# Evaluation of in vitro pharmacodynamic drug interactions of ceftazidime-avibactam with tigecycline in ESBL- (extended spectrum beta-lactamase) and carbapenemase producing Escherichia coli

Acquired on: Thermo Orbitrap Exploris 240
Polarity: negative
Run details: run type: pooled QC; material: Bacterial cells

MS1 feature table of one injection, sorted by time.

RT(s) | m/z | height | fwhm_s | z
894 | 156.991 | 3.6e5 | 14 | -
895 | 141.017 | 1.8e6 | 3 | -
895 | 83.025 | 4.2e5 | 8 | -
896 | 133.014 | 1.6e6 | 7 | -
896 | 146.966 | 8.2e5 | 5 | -
897 | 83.025 | 4.0e5 | 3 | -
902 | 61.018 | 2.0e6 | 6 | -
902 | 355.978 | 8.4e4 | 32 | -
902 | 83.025 | 5.1e5 | 4 | -
902 | 313.931 | 2.6e5 | 24 | -
903 | 141.017 | 1.7e6 | 5 | -
903 | 106.041 | 2.2e5 | 3 | -
903 | 91.030 | 9.4e4 | 105 | -
903 | 763.696 | 1.8e5 | 6 | 2
905 | 155.002 | 7.4e5 | 11 | -
905 | 116.929 | 4.3e5 | 63 | -
905 | 61.018 | 2.0e6 | 6 | -
905 | 141.017 | 1.8e6 | 9 | -
905 | 83.025 | 4.6e5 | 5 | -
906 | 66.241 | 7.9e4 | 4 | -
907 | 66.185 | 2.6e5 | 4 | -
907 | 119.017 | 2.3e5 | 133 | -
908 | 156.991 | 3.6e5 | 15 | -
909 | 155.002 | 7.7e5 | 4 | -
909 | 625.632 | 3.1e5 | 9 | 2
909 | 617.645 | 3.0e5 | 10 | 2
909 | 306.077 | 1.8e5 | 9 | 1
909 | 633.619 | 8.3e4 | 8 | -
910 | 61.018 | 2.1e6 | 6 | -
910 | 134.895 | 4.7e5 | 27 | -
910 | 191.020 | 4.5e5 | 5 | 1
910 | 66.186 | 4.0e5 | 5 | -
910 | 636.623 | 1.9e5 | 9 | 2
910 | 66.241 | 1.8e5 | 5 | -
910 | 136.892 | 1.5e5 | 28 | -
910 | 236.988 | 1.1e5 | 4 | -
910 | 606.654 | 9.9e5 | 8 | 2
910 | 614.641 | 4.7e5 | 8 | 2
910 | 205.035 | 3.9e5 | 5 | 1
910 | 628.636 | 1.4e5 | 9 | -
911 | 73.030 | 4.8e5 | 33 | -
911 | 626.634 | 7.8e4 | 8 | -
912 | 155.002 | 7.9e5 | 9 | -
912 | 615.643 | 1.0e5 | 9 | 2
912 | 222.968 | 8.0e4 | 12 | -
912 | 844.722 | 4.7e5 | 7 | 2
913 | 179.038 | 1.6e5 | 10 | -
913 | 83.025 | 4.9e5 | 19 | -
913 | 106.041 | 1.7e5 | 4 | -
914 | 61.018 | 2.1e6 | 5 | -
915 | 763.696 | 1.1e5 | 6 | 2
915 | 355.978 | 9.8e4 | 35 | -
917 | 141.017 | 1.8e6 | 6 | -
918 | 146.966 | 5.2e5 | 6 | -
923 | 141.017 | 1.8e6 | 7 | -
923 | 155.002 | 7.8e5 | 8 | -
923 | 179.038 | 1.6e5 | 10 | -
926 | 860.220 | 1.7e5 | 8 | 2
926 | 159.894 | 8.9e4 | 4 | -
927 | 164.896 | 7.0e4 | 11 | -
928 | 438.584 | 7.4e5 | 9 | 2
928 | 240.871 | 2.1e5 | 13 | -
928 | 238.870 | 1.5e5 | 13 | -
928 | 160.893 | 1.1e5 | 13 | -
928 | 159.894 | 1.1e5 | 6 | -
928 | 236.871 | 8.4e4 | 13 | -
928 | 83.025 | 4.3e5 | 2 | -
928 | 162.894 | 1.8e5 | 11 | -
928 | 237.871 | 1.4e5 | 13 | -
928 | 239.872 | 8.3e4 | 13 | -
929 | 155.002 | 7.5e5 | 8 | -
929 | 156.991 | 3.4e5 | 16 | -
929 | 234.872 | 1.3e5 | 13 | -
929 | 242.873 | 8.5e4 | 14 | -
929 | 161.894 | 7.0e4 | 13 | -
930 | 156.895 | 9.6e4 | 13 | -
931 | 73.030 | 4.7e5 | 20 | -
931 | 560.145 | 1.1e5 | 8 | 2
932 | 133.014 | 9.9e5 | 6 | -
933 | 141.017 | 1.7e6 | 8 | -
933 | 83.025 | 4.3e5 | 5 | -
934 | 156.991 | 3.7e5 | 2 | -
935 | 481.977 | 1.4e5 | 11 | -
937 | 156.991 | 3.5e5 | 4 | -
938 | 83.025 | 4.0e5 | 4 | -
939 | 133.014 | 1.2e6 | 6 | -
940 | 314.930 | 9.7e4 | 35 | -
940 | 83.025 | 4.2e5 | 5 | -
940 | 432.559 | 1.9e5 | 18 | 2
941 | 155.002 | 7.8e5 | 9 | -
942 | 61.018 | 1.8e6 | 4 | -
945 | 61.018 | 2.0e6 | 4 | -
945 | 141.017 | 1.8e6 | 12 | -
945 | 133.014 | 1.4e6 | 6 | -
945 | 155.002 | 7.7e5 | 3 | -
945 | 116.929 | 4.3e5 | 3 | -
945 | 83.025 | 4.2e5 | 3 | -
945 | 840.697 | 9.1e4 | 8 | 2
946 | 524.626 | 2.8e5 | 6 | 2
946 | 179.038 | 1.6e5 | 21 | -
947 | 83.025 | 4.2e5 | 4 | -
947 | 614.147 | 1.1e5 | 7 | 3
947 | 247.990 | 8.5e4 | 58 | -
947 | 165.019 | 4.0e5 | 123 | -
947 | 121.030 | 1.3e5 | 310 | -
947 | 133.992 | 1.0e5 | 28 | -
949 | 220.971 | 1.9e5 | 19 | -
949 | 61.018 | 1.9e6 | 6 | -
949 | 133.014 | 1.7e6 | 4 | -
949 | 668.165 | 5.6e5 | 5 | 3
949 | 205.035 | 1.9e5 | 9 | 1
949 | 191.020 | 1.9e5 | 9 | 1
949 | 158.939 | 1.1e5 | 76 | -
950 | 155.002 | 7.9e5 | 16 | -
951 | 61.018 | 1.8e6 | 3 | -
952 | 141.017 | 1.7e6 | 7 | -
952 | 83.025 | 4.6e5 | 5 | -
953 | 61.018 | 1.8e6 | 4 | -
953 | 278.000 | 2.4e5 | 166 | -
953 | 179.038 | 1.6e5 | 3 | -
954 | 156.991 | 3.6e5 | 49 | -
955 | 179.038 | 1.6e5 | 3 | -
955 | 320.047 | 6.9e4 | 41 | -
956 | 65.015 | 1.6e5 | 15 | -
957 | 141.017 | 1.8e6 | 4 | -
958 | 89.024 | 4.4e5 | 79 | -
959 | 355.978 | 1.1e5 | 133 | -
960 | 521.983 | 7.5e4 | 16 | -
961 | 141.017 | 1.8e6 | 3 | -
961 | 179.038 | 1.6e5 | 6 | -
962 | 363.611 | 7.5e4 | 9 | 2
963 | 83.025 | 4.0e5 | 7 | -
964 | 141.017 | 1.8e6 | 6 | -
964 | 146.966 | 2.6e5 | 79 | -
966 | 73.029 | 4.2e5 | 8 | -
966 | 172.958 | 6.4e5 | 65 | -
967 | 89.024 | 4.5e5 | 9 | -
968 | 60.017 | 2.2e6 | 2 | -
968 | 719.499 | 1.1e5 | 7 | 3
969 | 61.018 | 1.9e6 | 3 | -
969 | 83.025 | 5.1e5 | 18 | -
969 | 250.982 | 4.4e5 | 171 | -
970 | 141.017 | 1.6e6 | 22 | -
970 | 252.979 | 1.7e5 | 171 | -
970 | 328.959 | 9.0e4 | 124 | -
970 | 61.018 | 1.9e6 | 3 | -
971 | 179.038 | 1.5e5 | 13 | -
972 | 61.018 | 1.8e6 | 2 | -
972 | 65.015 | 2.2e5 | 8 | -
972 | 106.041 | 1.3e5 | 2 | -
973 | 61.018 | 1.8e6 | 2 | -
974 | 60.017 | 2.3e6 | 2 | -
974 | 286.912 | 4.1e5 | 144 | -
974 | 338.989 | 1.0e5 | 12 | -
975 | 208.935 | 8.4e5 | 212 | -
976 | 61.018 | 1.9e6 | 7 | -
977 | 61.988 | 8.9e4 | 10 | -
979 | 288.909 | 1.8e5 | 133 | -
979 | 65.015 | 1.7e5 | 4 | -
979 | 230.530 | 7.8e4 | 10 | -
980 | 116.929 | 4.9e5 | 11 | -
981 | 535.084 | 2.1e5 | 24 | 1
982 | 75.009 | 8.5e4 | 540 | -
982 | 61.018 | 1.9e6 | 3 | -
983 | 535.586 | 9.5e4 | 19 | 2
985 | 61.018 | 1.9e6 | 4 | -
985 | 133.014 | 1.4e6 | 7 | -
986 | 73.029 | 4.3e5 | 18 | -
987 | 60.017 | 2.3e6 | 4 | 1
987 | 83.025 | 4.8e5 | 11 | -
987 | 65.015 | 2.2e5 | 8 | -
987 | 209.934 | 8.9e4 | 170 | -
989 | 61.018 | 1.9e6 | 4 | -
991 | 65.015 | 1.9e5 | 4 | -
992 | 141.017 | 1.4e6 | 9 | -
992 | 210.932 | 3.3e5 | 211 | -
992 | 61.018 | 1.9e6 | 6 | -
992 | 133.014 | 1.2e6 | 6 | -
992 | 155.002 | 9.0e5 | 31 | -
992 | 272.883 | 6.0e5 | 103 | -
992 | 350.861 | 1.0e5 | 73 | -
992 | 391.909 | 9.8e4 | 128 | -
994 | 116.929 | 6.5e5 | 11 | -
994 | 314.930 | 1.4e5 | 139 | -
995 | 61.018 | 1.8e6 | 4 | -
997 | 106.041 | 1.6e5 | 6 | -
998 | 83.025 | 5.6e5 | 9 | -
998 | 73.030 | 4.5e5 | 10 | -
998 | 273.883 | 1.3e5 | 103 | -
1000 | 313.931 | 3.9e5 | 146 | -
1001 | 65.015 | 2.2e5 | 11 | -
1001 | 179.038 | 1.6e5 | 27 | -
1004 | 61.018 | 1.9e6 | 8 | -
1004 | 141.017 | 1.4e6 | 9 | -
1004 | 155.002 | 9.4e5 | 11 | -
1005 | 61.018 | 1.8e6 | 4 | -
1008 | 119.017 | 2.1e5 | 31 | -
1009 | 61.018 | 1.9e6 | 3 | -
1011 | 83.025 | 6.1e5 | 19 | -
1011 | 65.015 | 2.8e5 | 7 | 1
1011 | 106.041 | 2.5e5 | 4 | -
1011 | 68.014 | 1.5e5 | 161 | -
1012 | 61.018 | 1.8e6 | 2 | -
1012 | 133.014 | 8.9e5 | 4 | -
1014 | 61.018 | 1.8e6 | 4 | -
1014 | 133.014 | 8.5e5 | 4 | -
1014 | 116.929 | 6.0e5 | 4 | -
1016 | 156.991 | 2.9e5 | 15 | -
1016 | 60.017 | 2.3e6 | 2 | -
1017 | 61.018 | 1.9e6 | 7 | -
1017 | 141.017 | 1.4e6 | 21 | -
1017 | 155.002 | 9.5e5 | 27 | -
1017 | 61.018 | 1.8e6 | 2 | -
1020 | 173.958 | 9.8e4 | 76 | -
1022 | 172.958 | 8.8e5 | 49 | -
1024 | 61.018 | 1.9e6 | 4 | -
1024 | 133.014 | 8.5e5 | 4 | -
1025 | 119.017 | 2.1e5 | 23 | -
1025 | 179.038 | 1.7e5 | 29 | -
1029 | 73.030 | 4.5e5 | 46 | -
1029 | 133.014 | 7.7e5 | 5 | -
1029 | 83.025 | 5.4e5 | 13 | -
1029 | 65.015 | 2.3e5 | 11 | -
1029 | 106.041 | 2.2e5 | 3 | -
1029 | 91.030 | 1.0e5 | 59 | -
1030 | 61.018 | 1.9e6 | 6 | -
1030 | 172.958 | 9.4e5 | 12 | -
1032 | 133.014 | 7.4e5 | 6 | -
1032 | 61.018 | 1.8e6 | 3 | -
1032 | 156.991 | 2.9e5 | 7 | -
1032 | 65.015 | 2.3e5 | 7 | -
1033 | 141.017 | 1.4e6 | 10 | -
1034 | 154.947 | 2.0e5 | 133 | -
1034 | 179.038 | 1.5e5 | 2 | -
1035 | 83.025 | 5.1e5 | 7 | -
1036 | 201.026 | 1.1e6 | 50 | -
1036 | 116.929 | 4.6e5 | 6 | -
1036 | 89.024 | 4.4e5 | 77 | -
1037 | 61.018 | 1.9e6 | 6 | -
1038 | 133.014 | 7.0e5 | 6 | -
1039 | 283.028 | 7.3e4 | 71 | -
1039 | 179.038 | 1.7e5 | 8 | -
1040 | 232.925 | 2.9e5 | 135 | -
1042 | 61.018 | 1.9e6 | 7 | -
1042 | 83.025 | 5.9e5 | 11 | -
1042 | 65.015 | 3.5e5 | 9 | -
1043 | 116.929 | 4.6e5 | 3 | -
1044 | 141.017 | 1.4e6 | 17 | -
1044 | 133.014 | 6.9e5 | 4 | -
1044 | 202.029 | 7.0e4 | 84 | -
1044 | 61.018 | 1.9e6 | 5 | -
1045 | 156.991 | 2.8e5 | 14 | -
1045 | 202.026 | 1.3e5 | 78 | -
1047 | 61.018 | 1.9e6 | 6 | -
1047 | 227.005 | 7.3e4 | 153 | -
1047 | 116.929 | 4.6e5 | 7 | -
1048 | 155.002 | 9.7e5 | 6 | -
1048 | 68.014 | 1.3e5 | 8 | -
1049 | 133.014 | 6.7e5 | 12 | -
1049 | 203.023 | 1.5e5 | 79 | -
1052 | 179.038 | 1.7e5 | 16 | -
1052 | 116.929 | 4.4e5 | 4 | -
1053 | 61.018 | 1.9e6 | 9 | -
1054 | 83.025 | 5.4e5 | 8 | -
1054 | 106.041 | 2.6e5 | 3 | -
1054 | 65.015 | 2.3e5 | 6 | -
1054 | 61.018 | 1.8e6 | 4 | -
1057 | 116.929 | 4.3e5 | 9 | -
1057 | 166.984 | 2.3e5 | 143 | -
1058 | 61.018 | 1.9e6 | 4 | -
1058 | 83.025 | 5.5e5 | 4 | -
1059 | 201.026 | 1.1e6 | 41 | -
1059 | 133.014 | 7.0e5 | 6 | -
1060 | 61.018 | 1.9e6 | 2 | -
1061 | 141.017 | 1.4e6 | 36 | -
1061 | 172.958 | 9.8e5 | 56 | -
1061 | 83.025 | 5.1e5 | 4 | -
1061 | 65.015 | 2.5e5 | 6 | -
1064 | 61.018 | 1.8e6 | 3 | -
1065 | 61.018 | 1.9e6 | 5 | -
1065 | 173.958 | 8.1e4 | 24 | -
1066 | 83.025 | 4.6e5 | 4 | -
1066 | 156.991 | 3.1e5 | 20 | -
1066 | 116.929 | 4.3e5 | 4 | -
1067 | 91.030 | 9.9e4 | 28 | -
1067 | 179.038 | 1.6e5 | 3 | -
1068 | 166.984 | 2.0e5 | 40 | -
1069 | 94.981 | 1.6e5 | 174 | -
1069 | 155.002 | 9.6e5 | 21 | -
1071 | 146.966 | 2.9e5 | 8 | -
1071 | 156.991 | 2.8e5 | 9 | -
1071 | 179.038 | 1.6e5 | 10 | -
1072 | 91.030 | 1.0e5 | 3 | -
1074 | 61.018 | 1.9e6 | 3 | -
1075 | 116.929 | 4.2e5 | 8 | -
1075 | 146.966 | 3.5e5 | 6 | -
1076 | 83.025 | 7.9e5 | 8 | -
1076 | 106.041 | 6.2e5 | 2 | 1
1076 | 65.015 | 5.1e5 | 6 | -
1076 | 68.014 | 1.9e5 | 48 | -
1076 | 91.030 | 1.6e5 | 11 | -
1076 | 145.052 | 7.6e4 | 2 | -
1076 | 124.052 | 7.0e4 | 2 | -
1077 | 61.018 | 1.9e6 | 3 | -
1079 | 116.973 | 7.7e4 | 155 | -
1080 | 65.015 | 3.0e5 | 5 | -
1081 | 156.991 | 2.4e5 | 11 | -
1082 | 146.966 | 3.8e5 | 7 | -
1083 | 83.025 | 5.1e5 | 5 | -
1084 | 179.038 | 1.8e5 | 6 | -
1086 | 61.018 | 1.9e6 | 11 | -
1086 | 116.929 | 4.6e5 | 10 | -
1087 | 155.002 | 9.7e5 | 29 | -
1087 | 235.954 | 2.4e5 | 248 | -
1087 | 119.017 | 2.2e5 | 44 | -
1087 | 167.837 | 9.3e4 | 7 | -
1089 | 61.018 | 2.0e6 | 3 | -
1090 | 116.929 | 4.6e5 | 4 | -
1091 | 61.018 | 1.9e6 | 2 | -
1091 | 83.025 | 6.5e5 | 4 | -
1091 | 65.015 | 4.6e5 | 4 | -
1092 | 146.966 | 4.7e5 | 17 | -
1092 | 156.991 | 2.2e5 | 6 | -
1094 | 119.017 | 2.3e5 | 4 | -
1094 | 61.018 | 2.0e6 | 5 | -
1094 | 65.015 | 4.1e5 | 7 | -
1094 | 179.038 | 1.7e5 | 12 | -
1096 | 73.030 | 5.3e5 | 47 | -
1098 | 167.837 | 2.6e5 | 10 | -
1098 | 169.834 | 2.1e5 | 12 | -
1099 | 61.018 | 2.0e6 | 3 | -
1101 | 156.991 | 1.9e5 | 9 | -
1102 | 167.837 | 3.1e5 | 5 | -
1102 | 171.832 | 1.0e5 | 14 | -
1103 | 83.025 | 6.5e5 | 13 | -
1103 | 107.036 | 9.5e4 | 8 | -
1103 | 145.052 | 7.7e4 | 4 | -
1106 | 171.832 | 1.2e5 | 13 | -
1107 | 106.041 | 1.0e6 | 7 | -
1107 | 116.929 | 6.4e5 | 17 | -
1107 | 167.837 | 3.0e5 | 4 | -
1107 | 124.052 | 8.7e4 | 8 | -
1107 | 60.017 | 8.6e4 | 3 | -
1107 | 132.057 | 7.8e4 | 4 | -
1108 | 61.018 | 2.0e6 | 4 | -
1108 | 119.017 | 2.6e5 | 16 | -
1109 | 85.030 | 8.5e4 | 29 | -
1110 | 61.018 | 2.0e6 | 4 | -
1112 | 106.041 | 7.9e5 | 6 | -
1112 | 65.015 | 6.8e5 | 13 | -
1113 | 61.018 | 2.0e6 | 2 | -
1113 | 169.834 | 3.3e5 | 14 | -
1113 | 155.002 | 9.6e5 | 9 | -
1115 | 106.041 | 7.0e5 | 4 | -
1116 | 61.018 | 2.1e6 | 8 | -
1116 | 156.991 | 1.7e5 | 8 | -
1118 | 83.025 | 7.2e5 | 4 | -
1118 | 109.041 | 2.5e5 | 6 | -
1118 | 119.017 | 2.5e5 | 8 | -
1118 | 107.036 | 1.7e5 | 6 | -
1118 | 145.052 | 1.5e5 | 4 | -
1118 | 132.057 | 1.2e5 | 5 | -
1118 | 124.052 | 1.1e5 | 6 | -
1118 | 130.041 | 8.7e4 | 6 | -
1118 | 82.030 | 6.9e4 | 9 | -
1118 | 65.999 | 6.9e4 | 6 | -
1119 | 85.030 | 1.3e5 | 9 | -
1119 | 106.041 | 1.7e6 | 4 | 1
1119 | 169.834 | 3.2e5 | 6 | -
1120 | 73.030 | 6.5e5 | 25 | -
1121 | 61.018 | 2.0e6 | 2 | -
1121 | 116.929 | 6.8e5 | 16 | -
1122 | 65.015 | 7.5e5 | 8 | -
1122 | 83.025 | 6.2e5 | 3 | -
1123 | 61.018 | 2.1e6 | 6 | -
1124 | 94.981 | 2.8e5 | 23 | -
1124 | 86.000 | 1.3e5 | 70 | -
1126 | 106.041 | 1.3e6 | 3 | -
1126 | 60.018 | 9.2e4 | 4 | -
1127 | 83.025 | 5.3e5 | 8 | -
1127 | 159.068 | 8.4e4 | 2 | -
1128 | 186.079 | 8.8e4 | 3 | -
1128 | 171.832 | 1.3e5 | 18 | -
1129 | 169.834 | 3.3e5 | 9 | -
1129 | 85.029 | 1.5e5 | 10 | -
1129 | 65.015 | 5.3e5 | 4 | -
1129 | 196.903 | 1.1e5 | 46 | -
1130 | 61.018 | 2.1e6 | 7 | -
1130 | 146.966 | 3.4e5 | 16 | -
1131 | 106.041 | 1.6e6 | 3 | 1
1131 | 186.079 | 1.0e5 | 4 | -
1132 | 65.015 | 8.4e5 | 6 | -
1132 | 83.025 | 7.9e5 | 5 | -
1132 | 119.017 | 2.7e5 | 3 | -
1132 | 107.036 | 2.1e5 | 4 | -
1132 | 145.052 | 1.8e5 | 3 | -
1132 | 68.014 | 1.7e5 | 13 | -
1132 | 132.057 | 1.3e5 | 4 | -
1132 | 124.052 | 1.3e5 | 6 | -
1132 | 130.041 | 1.2e5 | 3 | -
